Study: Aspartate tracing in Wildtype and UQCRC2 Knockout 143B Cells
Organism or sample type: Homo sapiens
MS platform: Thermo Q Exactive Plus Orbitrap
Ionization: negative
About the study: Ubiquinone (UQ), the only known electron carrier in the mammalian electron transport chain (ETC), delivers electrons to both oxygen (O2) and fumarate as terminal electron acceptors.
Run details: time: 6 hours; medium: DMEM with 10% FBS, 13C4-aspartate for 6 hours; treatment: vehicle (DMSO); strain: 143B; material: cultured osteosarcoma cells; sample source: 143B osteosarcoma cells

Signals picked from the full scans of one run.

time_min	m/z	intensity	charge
15.17	157.131	3.1e4	-
15.17	115.002	2.5e4	-
15.19	126.091	2.7e4	-
15.21	131.035	1.4e5	-
15.21	81.044	8.9e4	-
15.21	82.040	8.1e4	-
15.21	149.046	6.9e4	-
15.21	144.055	5.6e4	-
15.21	113.034	4.9e4	-
15.21	188.057	4.5e4	-
15.21	152.045	4.3e4	-
15.21	116.923	4.1e4	-
15.21	140.045	4.0e4	-
15.21	151.050	3.8e4	-
15.21	183.066	3.0e4	-
15.21	133.984	2.7e4	-
15.21	78.965	2.7e4	-
15.21	161.082	2.6e4	-
15.21	102.063	2.4e4	-
15.24	136.039	3.7e4	-
15.24	134.981	3.2e4	-
15.24	253.181	2.6e4	-
15.24	156.138	2.5e4	-
15.26	74.992	1.9e5	-
15.26	136.995	3.2e4	-
15.29	157.129	7.9e4	-
15.29	133.065	3.7e4	-
15.29	157.113	2.7e4	-
15.31	228.088	3.2e4	-
15.31	149.060	2.4e4	-
15.34	157.116	6.6e4	-
15.34	174.066	3.4e4	-
15.34	84.008	3.0e4	-
15.36	131.035	1.8e5	-
15.36	120.055	1.3e5	-
15.36	144.055	6.3e4	-
15.36	210.078	3.3e4	-
15.38	136.050	2.0e5	-
15.38	163.061	1.8e5	-
15.38	130.040	1.7e5	-
